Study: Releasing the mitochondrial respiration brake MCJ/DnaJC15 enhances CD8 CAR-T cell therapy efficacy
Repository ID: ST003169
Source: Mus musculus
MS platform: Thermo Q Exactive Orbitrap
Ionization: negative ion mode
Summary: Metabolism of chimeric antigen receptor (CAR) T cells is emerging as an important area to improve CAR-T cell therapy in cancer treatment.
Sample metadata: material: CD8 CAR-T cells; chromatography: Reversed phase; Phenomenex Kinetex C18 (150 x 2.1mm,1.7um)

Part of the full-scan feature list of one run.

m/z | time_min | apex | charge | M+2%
255.822 | 0.81 | 5.5e4 | - | -
167.021 | 0.82 | 2.7e5 | - | -
275.930 | 0.82 | 7.9e4 | - | -
197.963 | 0.82 | 6.8e4 | - | -
100.934 | 0.82 | 1.5e5 | - | -
162.955 | 0.82 | 8.4e4 | - | -
174.970 | 0.82 | 6.5e4 | - | -
144.923 | 0.82 | 6.3e4 | - | -
288.948 | 0.82 | 5.3e4 | - | -
127.001 | 0.83 | 5.6e5 | - | -
218.960 | 0.83 | 1.1e5 | - | -
208.940 | 0.83 | 1.0e5 | - | -
166.013 | 0.83 | 7.1e4 | - | -
160.939 | 0.83 | 2.9e5 | - | -
188.972 | 0.83 | 2.3e5 | - | -
165.005 | 0.83 | 1.7e5 | - | -
261.914 | 0.83 | 6.2e4 | - | -
83.025 | 0.84 | 3.6e5 | - | -
202.987 | 0.84 | 2.0e5 | - | -
178.966 | 0.84 | 6.7e4 | - | -
662.102 | 0.84 | 3.9e5 | 1 | -
540.054 | 0.84 | 8.2e4 | - | -
177.968 | 0.84 | 5.8e5 | - | -
163.953 | 0.84 | 3.1e5 | - | -
382.075 | 0.84 | 2.0e5 | - | -
103.040 | 0.84 | 1.8e5 | - | -
102.957 | 0.85 | 9.3e4 | - | -
119.963 | 0.85 | 7.8e4 | - | -
221.958 | 0.86 | 5.0e5 | - | -
274.932 | 0.86 | 5.3e4 | - | -
178.966 | 0.87 | 5.6e4 | - | -
216.031 | 0.88 | 1.4e5 | - | -
221.958 | 0.88 | 5.0e5 | - | -
160.936 | 0.88 | 1.8e5 | - | -
159.939 | 0.88 | 5.1e4 | - | -
127.001 | 0.88 | 5.6e5 | - | -
146.966 | 0.88 | 1.3e5 | - | -
547.957 | 0.88 | 1.2e5 | - | -
330.096 | 0.88 | 6.3e4 | - | -
111.020 | 0.89 | 1.2e5 | - | -
232.975 | 0.89 | 1.1e5 | - | -
129.019 | 0.89 | 3.0e5 | - | -
74.025 | 0.89 | 1.3e5 | - | -
352.064 | 0.89 | 1.1e5 | - | -
242.078 | 0.89 | 1.0e5 | - | -
229.039 | 0.89 | 8.3e4 | - | -
243.062 | 0.90 | 5.9e5 | - | -
279.039 | 0.90 | 5.0e5 | - | -
248.054 | 0.90 | 3.8e5 | - | -
354.076 | 0.90 | 2.0e5 | - | -
212.090 | 0.90 | 1.9e5 | - | -
135.031 | 0.90 | 1.7e5 | - | -
364.105 | 0.90 | 1.6e5 | - | -
283.164 | 0.90 | 1.6e5 | - | -
292.034 | 0.90 | 1.5e5 | - | -
278.018 | 0.90 | 1.4e5 | - | -
198.088 | 0.90 | 1.3e5 | - | -
173.046 | 0.90 | 1.3e5 | - | -
289.068 | 0.90 | 1.2e5 | - | -
372.106 | 0.90 | 1.1e5 | - | -
163.040 | 0.90 | 9.6e4 | - | -
85.030 | 0.90 | 8.4e4 | - | -
386.122 | 0.90 | 8.0e4 | - | -
307.047 | 0.90 | 7.6e4 | - | -
258.958 | 0.90 | 2.7e5 | - | -
279.016 | 0.90 | 2.6e5 | - | -
268.987 | 0.90 | 2.5e5 | - | -
312.085 | 0.90 | 2.3e5 | 1 | -
260.955 | 0.90 | 1.8e5 | - | -
306.049 | 0.90 | 7.3e4 | - | -
72.009 | 0.90 | 6.6e4 | - | -
280.013 | 0.90 | 6.2e4 | - | -
270.984 | 0.90 | 6.0e4 | - | -
266.062 | 0.90 | 5.3e4 | - | -
170.833 | 0.91 | 7.3e4 | - | -
131.091 | 0.92 | 3.1e5 | - | -
293.032 | 0.92 | 1.5e5 | - | -
294.029 | 0.92 | 5.3e4 | - | -
141.017 | 0.92 | 4.3e5 | - | -
182.955 | 0.92 | 2.9e5 | - | -
306.938 | 0.92 | 1.9e5 | - | -
202.961 | 0.92 | 8.8e4 | - | -
190.067 | 0.92 | 7.8e4 | - | -
98.025 | 0.93 | 2.4e5 | - | -
278.943 | 0.93 | 1.3e5 | - | -
210.950 | 0.93 | 1.2e5 | - | -
95.025 | 0.93 | 7.9e4 | - | -
218.061 | 0.93 | 6.8e4 | - | -
236.072 | 0.93 | 6.7e4 | - | -
192.993 | 0.93 | 6.1e5 | 1 | 19
200.965 | 0.93 | 2.9e5 | - | -
202.987 | 0.93 | 2.2e5 | 1 | 9
106.993 | 0.93 | 1.9e5 | - | -
163.840 | 0.93 | 1.8e5 | - | -
217.003 | 0.93 | 1.5e5 | 1 | -
137.004 | 0.93 | 1.3e5 | - | -
206.973 | 0.93 | 9.6e4 | - | -
270.971 | 0.93 | 7.8e4 | - | -
229.960 | 0.93 | 6.9e4 | - | -
191.014 | 0.93 | 6.5e4 | - | -
